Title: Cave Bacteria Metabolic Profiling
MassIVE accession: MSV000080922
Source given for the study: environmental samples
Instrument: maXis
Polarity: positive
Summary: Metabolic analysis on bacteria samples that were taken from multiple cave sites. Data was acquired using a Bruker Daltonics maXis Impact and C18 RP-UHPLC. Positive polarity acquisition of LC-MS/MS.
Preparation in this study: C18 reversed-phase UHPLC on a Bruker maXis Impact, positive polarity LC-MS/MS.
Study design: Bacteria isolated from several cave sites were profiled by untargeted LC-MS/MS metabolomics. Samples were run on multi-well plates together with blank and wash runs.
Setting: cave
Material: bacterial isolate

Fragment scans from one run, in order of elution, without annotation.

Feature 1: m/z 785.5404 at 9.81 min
95.0827:19 137.1311:13 141.1066:11 165.1238:15 195.1677:10 253.2448:10 279.2325:54 280.2360:10 294.2353:17 313.2041:10 313.2723:85 314.2760:29 339.2459:17 342.7709:11 353.2689:36 354.2758:13 489.3031:12 591.4926:100 592.4959:24 593.4843:13 781.5437:11 782.5941:11

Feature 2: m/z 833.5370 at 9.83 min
95.0886:4 127.0462:4 168.0459:4 183.1459:4 190.8928:4 209.1212:4 211.1584:4 243.9435:5 246.0623:4 289.2121:4 319.2184:10 319.2503:7 340.2940:4 507.0321:4 537.2984:6 551.2883:6 620.5294:4 657.5046:5 817.5323:9 830.5035:5 830.5467:5 833.5349:100

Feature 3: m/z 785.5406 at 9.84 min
93.0719:19 95.0847:14 117.0908:13 123.1180:14 125.0950:16 131.0928:19 239.2312:15 251.2325:21 267.0912:15 279.2337:20 280.2333:20 284.8094:17 299.2566:16 313.2731:100 326.2837:15 328.3191:15 340.2486:15 353.2690:42 591.4987:41 620.5137:15 782.5648:14 783.5529:16

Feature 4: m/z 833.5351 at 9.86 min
124.0771:5 184.9445:5 190.9055:9 191.1372:5 232.9585:5 279.2320:5 284.8138:6 313.2781:9 319.2206:5 327.2968:5 342.7587:6 355.1266:5 366.9517:5 375.2456:6 424.4003:5 509.2947:7 657.4945:10 658.5015:5 679.4570:5 699.5043:5 729.0184:5 833.5344:100

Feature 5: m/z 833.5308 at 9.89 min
95.0846:14 176.1521:13 184.8914:15 233.1244:16 251.2336:18 257.0356:13 284.8134:15 296.9499:13 344.2431:13 355.1113:13 370.0690:18 493.3174:22 521.1241:13 537.3026:18 613.4335:13 623.7810:20 663.4175:16 817.5007:15 817.5376:18 829.4996:23 831.0689:15 833.5326:100

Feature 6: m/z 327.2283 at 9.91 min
88.0761:9 91.1242:7 109.1000:11 109.1159:11 115.0882:7 149.0716:8 207.1279:7 210.0533:6 222.8641:7 230.1483:9 232.9947:7 239.1179:7 256.2669:14 259.1208:6 283.0888:6 284.2974:9 285.2971:17 285.3206:7 311.1949:7 325.2175:10 325.3279:7 327.2280:100

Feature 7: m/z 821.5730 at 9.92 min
141.1207:9 159.1129:7 185.0441:6 190.8991:7 219.0407:7 233.1070:7 313.2711:7 322.1244:8 339.2815:8 370.0307:7 457.1626:7 523.3215:7 538.3162:7 539.3141:13 620.5194:7 644.0141:7 649.4280:7 659.5142:10 805.5441:16 806.5413:14 819.5615:18 821.5682:100

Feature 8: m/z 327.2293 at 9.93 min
88.0780:8 106.0952:11 165.1104:11 184.8958:9 193.1043:10 207.1263:8 214.1380:10 215.8829:8 220.8745:8 225.0834:8 238.1139:11 245.8875:9 256.2634:15 257.2695:9 284.2238:13 284.2872:8 284.3207:8 285.0656:9 294.9974:9 324.3390:10 325.2169:26 327.2299:100

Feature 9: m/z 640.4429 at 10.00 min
80.9546:15 90.9744:10 107.9707:10 164.9066:10 172.0974:13 173.1421:12 181.1070:10 207.1052:14 254.1661:11 284.8184:14 285.0086:10 287.1367:11 311.2021:11 327.2325:13 457.1459:12 471.3950:13 475.1874:11 560.3942:12 566.4382:12 589.1808:10 638.5328:11 640.4369:100

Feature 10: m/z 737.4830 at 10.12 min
67.0102:14 135.1152:13 190.9073:30 191.9058:10 218.0714:10 245.0345:11 284.8125:15 285.8190:11 297.2303:11 319.2594:15 343.2280:10 438.1982:11 467.2185:10 495.2406:10 497.2764:18 511.3008:11 512.3141:10 561.4685:11 734.3475:11 734.5229:10 735.5165:21 737.4775:100

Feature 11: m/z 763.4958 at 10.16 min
190.9009:25 198.0441:11 223.2145:10 232.0734:11 296.1526:9 299.0295:9 324.1793:11 327.2268:9 327.3040:11 371.1675:9 415.2894:10 425.3714:10 465.2610:10 482.2418:9 510.2671:11 523.2838:11 593.4539:9 663.4642:10 673.4600:10 699.2784:9 761.5529:9 763.4930:100

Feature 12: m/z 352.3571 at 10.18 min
86.0785:11 86.0968:9 133.1101:11 142.1404:10 149.1033:7 170.1550:8 182.0526:11 185.1364:7 189.0680:9 213.0893:9 251.1551:7 253.1910:10 270.1339:8 274.1903:8 278.1045:7 284.2983:7 309.1157:6 311.1916:7 313.3448:10 333.2573:7 350.2052:7 352.3574:100

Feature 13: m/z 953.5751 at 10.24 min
190.8983:4 220.2135:5 223.0722:4 327.2287:3 340.2940:4 342.3542:4 421.2574:4 470.2093:4 509.2547:4 543.6476:4 575.4953:5 685.3307:5 717.3765:4 791.5282:28 792.1801:4 792.5262:8 793.5379:6 949.5474:9 950.5539:9 951.5356:6 952.0574:3 953.5781:100

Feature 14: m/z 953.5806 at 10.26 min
104.9947:3 119.0152:3 190.9012:3 311.2598:3 326.2752:6 340.3052:4 361.0738:4 475.3225:4 478.4000:3 509.2630:3 577.5027:3 791.0060:3 791.5254:22 791.7162:3 792.5328:7 792.6785:3 793.0311:3 793.5314:7 949.5613:4 950.5471:5 951.5778:3 953.5803:100

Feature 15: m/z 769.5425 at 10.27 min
107.0816:7 113.0230:7 121.1006:8 135.1146:7 141.0181:5 141.1304:8 164.1598:5 233.2315:6 237.2267:11 249.1841:5 251.2417:17 265.2540:5 311.2557:40 312.2615:12 325.2753:100 326.2715:11 339.2883:50 340.2944:9 497.3247:5 575.4993:30 576.5051:16 593.5092:7

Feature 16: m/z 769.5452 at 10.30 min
99.0820:14 109.1015:26 135.1166:30 141.0204:16 149.1309:16 177.1725:14 219.2119:27 237.2219:23 265.2571:23 269.0669:14 311.2600:100 312.2542:37 312.2849:13 325.2741:76 326.2766:22 339.2903:73 340.2924:30 461.2910:13 575.5044:46 576.5073:38 593.5030:20 733.5182:18

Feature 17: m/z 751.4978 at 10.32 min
81.0674:7 101.0724:6 133.0804:6 157.1559:7 169.0550:6 239.2504:6 244.9255:6 305.2141:6 311.2630:7 313.1717:6 433.1015:7 469.2770:6 495.2470:9 497.2706:16 499.2918:6 509.2680:6 511.2795:8 554.4039:7 575.4793:7 748.4523:11 749.5112:11 751.4940:100

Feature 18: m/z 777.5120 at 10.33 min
196.8638:4 233.1285:5 253.0646:5 257.9960:5 288.1989:4 293.0378:4 299.2607:4 303.1167:4 311.2899:5 313.1844:12 337.1697:5 356.2814:7 451.2619:4 495.2571:4 509.2678:8 523.2910:9 553.3799:7 736.2282:4 773.4809:4 774.4728:13 775.4959:12 777.5104:100

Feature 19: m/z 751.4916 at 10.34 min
103.0342:6 136.0943:6 181.1580:6 209.1183:5 239.2411:6 325.2791:9 333.2356:6 371.1677:6 469.2800:6 479.3087:6 484.2607:6 495.2778:11 497.2719:15 503.3818:6 509.2659:6 510.2790:7 511.2832:10 575.4700:7 575.5050:6 669.9673:6 749.5084:16 751.4950:100

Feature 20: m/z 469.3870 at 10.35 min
101.0684:10 111.1142:10 189.0189:11 222.1112:8 223.1018:9 224.0975:9 270.3265:11 287.1712:8 301.1407:9 303.1513:9 329.1664:16 330.1894:9 368.3468:9 377.3438:7 408.2992:8 409.8913:9 424.3350:9 447.0997:8 466.2378:10 467.2311:9 467.5457:9 469.3872:100

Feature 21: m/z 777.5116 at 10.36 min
101.0759:4 139.0388:4 152.0033:3 296.0364:4 319.2293:3 331.2610:3 495.2566:9 495.2991:5 509.2778:16 511.2885:5 519.2570:3 523.2821:13 526.8853:3 536.2941:4 537.3202:5 553.4019:5 601.4767:4 644.5049:4 773.4789:4 774.4809:9 775.4715:5 777.5101:100

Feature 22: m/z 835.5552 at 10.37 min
123.1224:9 149.1325:10 174.0169:10 297.2415:11 321.2299:17 339.2847:12 381.3097:11 455.1635:11 493.3312:10 523.4689:11 524.3015:13 532.2555:11 537.3018:38 537.3721:10 537.4824:12 538.3165:16 539.3043:12 765.4980:9 773.4767:12 832.5138:19 833.5377:17 835.5485:100

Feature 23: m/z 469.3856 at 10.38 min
113.0989:13 140.0602:10 184.8959:14 189.0025:11 191.0246:9 217.1124:9 227.1429:9 246.1090:9 256.2621:12 257.1506:15 282.1267:9 303.9964:10 313.2605:10 321.2335:10 345.2621:17 347.1891:10 351.2491:11 366.3582:12 383.1303:11 466.6728:13 467.3484:12 469.3850:100

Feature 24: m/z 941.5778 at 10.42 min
104.9905:4 291.2236:3 311.6864:3 313.2867:3 379.0830:3 442.0870:3 498.2788:4 563.4951:3 565.4913:7 659.3201:3 660.3323:4 673.3279:5 689.3685:4 706.0388:3 773.4564:3 773.5375:4 777.5298:7 779.5259:18 780.5359:16 912.4382:4 939.5603:4 941.5820:100

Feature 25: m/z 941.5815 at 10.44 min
90.9763:3 200.8655:3 325.2746:3 361.0814:4 377.2548:3 379.0947:3 511.2726:4 512.2805:3 564.4960:7 645.6354:3 658.2475:3 659.3190:5 691.4009:3 741.4208:3 777.5186:3 779.5256:21 780.5399:10 780.6860:3 781.5070:7 914.6134:3 937.5064:3 941.5814:100

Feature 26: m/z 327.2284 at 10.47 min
114.0947:14 158.9617:9 163.1502:8 165.1136:14 172.1680:11 189.0654:9 191.1703:9 215.8929:11 219.2088:12 235.8864:9 243.8939:12 255.1465:9 256.1540:8 257.2560:8 268.1091:9 284.1303:10 285.1700:9 288.0472:11 313.1094:10 325.1628:10 325.2112:14 327.2273:100

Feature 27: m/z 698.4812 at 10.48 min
83.0499:13 115.1168:14 135.1198:12 141.1280:11 165.1570:8 173.1500:8 203.1341:12 231.1976:8 233.1893:8 255.1497:9 266.1241:8 266.2441:8 301.1647:10 363.2224:8 389.2633:10 391.3092:8 412.3379:8 427.9626:8 485.3380:8 645.3654:11 657.4267:9 698.4871:100

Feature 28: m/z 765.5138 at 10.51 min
101.0722:4 189.1391:4 199.0167:6 217.0334:3 233.1437:4 265.2535:3 293.2726:3 325.2768:3 339.3062:4 340.2895:3 483.2573:5 497.2717:9 497.3438:4 498.2848:4 509.2898:4 510.2598:3 512.2779:3 523.2833:6 589.4885:6 590.4556:4 763.5281:5 765.5085:100

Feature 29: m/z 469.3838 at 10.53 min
107.0865:14 109.0641:12 147.0185:15 158.1043:13 158.9577:17 167.9944:13 185.1393:13 202.1352:12 269.1124:12 353.1368:12 411.2931:13 422.3392:14 432.0060:13 452.0478:15 460.1645:12 466.4956:12 466.5285:14 467.3129:12 467.5364:15 467.7040:12 467.7513:15 469.3850:100

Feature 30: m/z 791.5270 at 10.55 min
137.1305:3 199.0076:3 311.2574:3 333.2367:4 381.3078:2 497.1134:3 506.2365:3 509.2674:9 510.2798:6 515.3148:3 523.2907:11 524.2907:4 537.3020:11 538.3058:3 559.2917:3 615.4885:7 616.4930:3 657.5193:3 787.4923:3 788.4962:12 789.4906:4 791.5267:100

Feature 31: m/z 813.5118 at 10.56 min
178.1103:5 218.9998:6 251.0450:5 299.2807:6 313.2095:11 327.2257:5 328.1390:5 339.2856:8 351.2492:5 355.2916:5 394.7573:6 470.2868:6 481.3214:5 514.2490:5 531.2521:10 545.2619:13 546.2739:7 557.3214:5 559.2896:14 657.5081:6 753.5232:5 813.5103:100

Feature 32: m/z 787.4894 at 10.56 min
95.0886:8 105.0007:7 141.0204:8 311.2568:9 325.2704:25 326.2775:19 339.2877:29 340.2878:20 353.2993:8 505.2331:7 509.2784:7 519.2545:17 520.2587:9 523.2894:17 533.2632:11 537.2968:14 545.2643:7 575.5050:12 589.5248:12 590.5324:11 723.5013:7 787.4941:100

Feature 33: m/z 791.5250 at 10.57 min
97.0270:2 110.0732:2 160.9849:3 199.0215:2 333.2500:3 457.3798:2 495.2851:2 501.3056:2 509.2717:11 519.2584:2 520.2691:2 523.2874:9 523.3686:2 524.2924:2 528.2548:2 537.3025:7 615.5009:8 657.5300:4 787.4944:6 788.4950:14 789.4823:5 791.5253:100

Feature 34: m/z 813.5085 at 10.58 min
160.9865:7 203.9961:5 211.0630:6 220.9948:5 279.0457:7 299.2031:5 313.1725:4 313.2121:5 339.2871:7 353.3159:4 513.2831:5 527.2597:5 529.2695:4 531.2522:13 531.3195:5 532.2487:6 533.2555:5 545.2716:9 546.2704:6 559.2863:8 810.6703:6 813.5078:100

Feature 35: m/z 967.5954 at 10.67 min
108.0885:7 137.1305:8 145.0463:7 311.2458:7 340.3086:7 361.0699:12 510.2733:9 523.4006:10 534.2201:11 563.2167:7 590.2624:8 657.3398:7 700.3566:7 715.3759:7 801.4999:7 805.5464:24 806.5492:11 807.5099:8 829.5635:9 843.5917:8 894.5557:10 967.5958:100

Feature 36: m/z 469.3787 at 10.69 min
93.0604:16 104.9692:16 137.1328:11 161.0218:10 169.1066:12 190.0423:9 194.0004:11 209.1786:9 211.0890:10 214.2545:8 243.1617:9 287.1787:17 288.1701:17 327.2286:9 383.2625:9 405.3003:11 424.2162:9 426.3683:11 466.5450:11 467.3116:9 467.4095:8 469.3846:100

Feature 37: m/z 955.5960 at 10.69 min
173.8202:4 284.2341:4 314.2780:5 468.2973:5 477.2221:5 511.2764:7 537.3273:5 539.2811:4 578.5233:5 618.5156:5 630.1775:4 645.1301:5 659.5687:4 673.3503:5 674.3683:4 700.3458:5 703.5321:5 793.5377:18 794.5309:23 794.5403:8 919.3199:5 955.5964:100

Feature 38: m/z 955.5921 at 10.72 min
117.0951:5 313.2710:7 361.0811:5 363.0744:8 511.2900:5 511.3649:5 523.2868:5 579.5272:5 673.3345:6 699.3692:6 715.3650:6 775.6063:5 791.5308:5 793.5316:19 794.5526:14 795.5186:7 796.5510:6 819.0795:5 911.1594:5 940.2302:5 952.8893:5 955.5948:100

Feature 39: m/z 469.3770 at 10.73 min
104.9742:18 163.1146:9 166.0702:10 186.0247:10 189.0052:13 194.9041:7 213.0429:9 255.1178:10 261.2115:9 285.0993:8 285.1497:8 287.0726:11 287.1750:26 287.2211:11 360.1866:9 420.3113:12 421.2288:8 430.8209:11 454.3581:9 466.5408:10 467.5481:17 469.3797:100

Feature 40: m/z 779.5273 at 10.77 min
81.0692:5 163.0055:4 191.1758:4 225.2268:4 227.1970:4 294.2607:4 341.2738:4 353.2639:5 497.2679:22 497.3279:4 498.2689:4 501.2838:4 508.1653:4 511.2905:10 523.2928:8 524.3134:4 537.2883:10 603.5024:11 605.5485:5 732.9579:4 777.5490:18 779.5288:100

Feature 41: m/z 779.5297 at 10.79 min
107.0927:5 133.1010:5 265.2506:6 273.0562:5 339.2895:11 343.2707:5 479.3133:4 495.3042:11 497.2715:14 510.3108:4 511.2869:16 523.2882:5 525.3127:6 537.3050:12 538.3079:5 603.4948:6 604.5200:7 645.5800:5 757.9990:5 776.5133:6 777.5466:19 779.5254:100

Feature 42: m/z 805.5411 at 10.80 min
123.0872:9 123.1205:9 163.0055:10 169.0421:8 199.0329:9 326.3125:11 340.3040:9 340.3345:9 361.2705:10 510.3051:9 514.7872:11 523.2916:26 524.2874:13 537.3044:9 629.5084:10 630.5173:14 671.5018:8 788.5368:8 801.3033:11 802.5153:12 803.4880:9 805.5378:100

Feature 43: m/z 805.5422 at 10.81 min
121.1061:4 157.0165:5 177.1566:5 181.0137:5 245.1092:5 288.2362:4 353.2752:4 423.2877:5 495.2956:5 509.2922:4 523.2909:10 523.4283:5 537.3002:16 538.3175:7 554.5986:5 630.4874:4 671.5389:4 801.4929:4 801.7255:4 802.5192:6 803.5148:10 805.5439:100

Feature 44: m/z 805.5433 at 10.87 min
99.1116:4 110.1337:3 113.0204:3 119.0043:4 145.0511:5 265.2525:3 523.2868:20 524.2863:5 534.2615:4 537.2383:4 537.3026:11 538.3157:4 629.5104:7 630.5082:5 670.7394:3 671.5325:3 672.5630:3 696.7369:4 748.1907:4 801.5323:3 802.5081:5 805.5436:100

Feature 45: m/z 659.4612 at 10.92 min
101.0623:2 133.0963:3 155.0844:4 191.1481:3 213.1095:3 226.0088:3 230.2480:4 241.0830:4 247.2140:3 252.1167:3 360.2240:3 389.2472:3 403.6730:3 419.2519:7 429.2336:3 434.4424:3 491.2829:4 529.3882:3 642.6179:3 657.2935:3 657.5735:4 659.4620:100

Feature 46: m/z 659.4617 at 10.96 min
115.9601:8 134.0890:10 135.0898:5 180.1135:5 213.1214:12 235.9567:6 292.2389:7 304.2704:5 319.2169:5 365.1571:7 419.2504:6 421.2776:5 491.2629:6 570.5290:5 602.2271:7 612.4210:5 617.4586:6 656.0922:6 656.5047:5 657.5048:11 657.5645:6 659.4643:100

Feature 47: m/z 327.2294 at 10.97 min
95.0887:17 98.9613:17 112.0529:14 117.9615:14 127.1112:15 159.1107:15 170.1216:16 194.8696:14 202.8623:17 202.8849:14 210.9131:14 215.8929:20 220.8702:14 230.8719:21 233.9043:23 235.8942:22 238.8772:32 240.8705:15 263.8895:19 268.2036:14 325.2150:42 327.2299:100

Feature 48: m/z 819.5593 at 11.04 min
109.0996:6 121.1172:4 131.0317:7 177.1648:4 265.2477:5 340.2874:5 361.2655:6 424.2254:4 449.3943:5 455.7882:5 509.3116:6 537.3058:27 538.4241:5 560.2546:4 571.2471:4 643.5229:7 678.0658:4 754.7475:4 815.5203:10 816.5245:8 817.5195:10 819.5616:100

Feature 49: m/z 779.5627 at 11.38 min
95.0966:6 103.0426:7 128.0454:6 137.1331:6 313.2719:9 314.3071:9 339.2874:6 340.2875:6 475.3189:6 484.3101:6 497.3145:10 498.3032:9 523.3257:15 524.3363:7 533.3580:7 605.5089:7 616.5266:6 618.5024:6 618.5386:6 763.5489:6 765.6980:8 779.5672:100

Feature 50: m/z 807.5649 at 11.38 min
117.0567:9 265.2610:9 279.2767:9 307.2672:9 339.2945:11 467.3097:11 481.3138:10 481.3444:11 501.3560:14 511.4382:10 515.3431:10 523.3232:16 525.3030:20 551.3181:9 631.4921:10 631.5271:9 642.2068:9 673.5381:12 717.5485:10 726.1896:9 805.5793:91 807.5623:100

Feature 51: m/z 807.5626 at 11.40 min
123.1139:7 127.0375:6 149.1328:6 160.0928:6 181.1608:7 219.0886:7 283.2537:7 337.1617:7 339.3091:8 349.2560:8 424.3156:7 509.3141:7 512.2985:8 523.3220:27 524.3710:6 525.3075:23 526.3060:7 537.2967:8 631.5197:17 802.8530:7 805.5792:94 807.5568:100

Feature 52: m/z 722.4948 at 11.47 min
345.6653:14 361.3197:13 384.1431:10 424.4093:12 440.2108:10 495.2688:56 496.2739:16 551.3220:50 552.3339:30 553.3405:10 607.3847:59 607.4568:21 608.3900:22 608.6248:14 663.4512:37 664.4581:23 664.5410:13 665.4694:10 685.4376:100 685.5860:15 686.4235:25 719.5237:10

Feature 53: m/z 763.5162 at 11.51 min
101.0708:100 102.0691:8 102.1305:13 103.0766:8 127.0484:9 149.1082:8 200.0239:5 247.2235:7 327.2897:8 363.1767:5 495.2718:6 496.2538:5 525.3214:6 551.3309:13

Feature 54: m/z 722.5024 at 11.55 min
383.1352:5 439.2023:2 439.2620:3 440.2832:2 495.2670:21 496.2638:5 551.3229:26 552.3228:8 607.2319:2 607.3878:16 608.3904:16 609.3810:3 663.1264:3 663.4476:20 664.4429:9 665.4604:3 685.0593:3 685.4346:100 685.5669:3 686.1680:3 686.4364:9 687.6162:3

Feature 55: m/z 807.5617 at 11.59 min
85.0289:2 95.0887:3 141.0196:2 144.1097:2 152.0648:3 199.0079:2 239.2354:2 313.2844:2 359.1580:2 507.3687:2 511.2885:5 512.3059:5 525.3064:2 529.2386:2 551.3292:7 552.3324:3 607.4143:2 631.5201:5 632.5434:3 804.5880:2 805.5795:12 807.5573:100

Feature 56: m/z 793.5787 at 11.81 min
132.0986:4 145.0489:4 313.2679:4 353.3165:5 438.3632:4 475.3106:4 476.4376:4 489.3356:4 497.3027:5 500.1188:4 511.3106:8 518.3340:4 523.3148:6 525.3145:4 537.3356:7 631.4964:5 632.5374:5 738.0912:4 748.7245:4 749.6495:4 753.7969:4 793.5767:100

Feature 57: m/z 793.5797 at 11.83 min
115.0394:4 122.0573:4 123.1270:5 129.0935:4 137.0701:5 155.1886:4 209.1185:4 240.0906:4 263.2235:4 266.2572:4 335.2564:4 353.2902:4 475.3398:4 497.3001:5 498.3152:6 511.3332:4 523.3304:8 530.0204:5 538.3491:6 631.5335:5 657.9673:4 793.5760:100

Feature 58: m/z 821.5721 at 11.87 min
93.0661:10 313.1866:7 343.0827:10 354.3068:7 371.1791:7 510.3047:8 511.3214:9 523.2914:10 523.3369:7 537.3055:7 538.2798:7 539.3272:11 540.3237:9 645.5417:7 667.4639:8 683.3176:7 693.1630:7 695.4728:9 805.7992:8 818.5595:7 819.5895:10 821.5780:100

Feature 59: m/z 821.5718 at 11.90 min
110.1025:8 172.0742:9 297.0566:9 327.2899:7 350.2628:9 450.2957:8 471.2013:7 475.3137:7 511.3383:7 523.3100:7 524.3245:7 525.3147:7 526.3199:7 561.2280:7 575.4631:7 577.2383:9 606.5664:7 617.4388:8 645.5364:13 818.5095:8 819.5901:28 821.5729:100

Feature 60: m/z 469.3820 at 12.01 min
135.1176:13 148.9895:12 149.1328:13 171.9648:11 173.0064:11 173.1319:14 185.0096:12 187.0131:11 190.9905:11 197.0191:12 199.0289:11 232.0132:13 233.0438:11 265.2527:14 270.3108:12 280.9997:13 299.1179:13 301.1097:11 309.1372:11 330.1227:16 333.9331:11 469.3871:100

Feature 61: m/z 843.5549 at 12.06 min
73.9315:8 119.0109:5 173.1502:5 279.2763:5 315.2198:7 327.2757:5 328.2942:7 427.1655:7 436.2307:5 476.2201:5 534.2850:5 547.2887:17 548.2984:9 565.3563:5 573.3000:20 661.4495:6 709.5192:5 776.5820:7 790.6541:6 826.6072:5 826.8416:6 843.5535:100

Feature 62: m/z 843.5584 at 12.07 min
101.0685:7 116.9941:7 160.9816:5 202.9869:6 203.9992:5 221.0023:4 231.1874:6 315.2196:5 341.2385:6 341.2745:5 358.1564:6 415.2737:5 427.2271:4 531.2980:5 547.2932:19 548.2769:9 554.9453:6 555.2872:7 573.3025:15 574.3103:7 826.6071:5 843.5573:100

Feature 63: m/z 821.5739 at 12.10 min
107.0846:5 243.1868:5 293.2423:4 481.3170:4 523.3248:10 524.3248:5 525.3033:12 526.3046:7 526.4023:7 526.8585:4 538.3174:4 539.3094:5 551.3155:7 565.3475:5 567.3289:4 605.5441:4 645.5427:5 645.6813:4 688.5609:4 744.5042:4 819.5916:9 821.5734:100
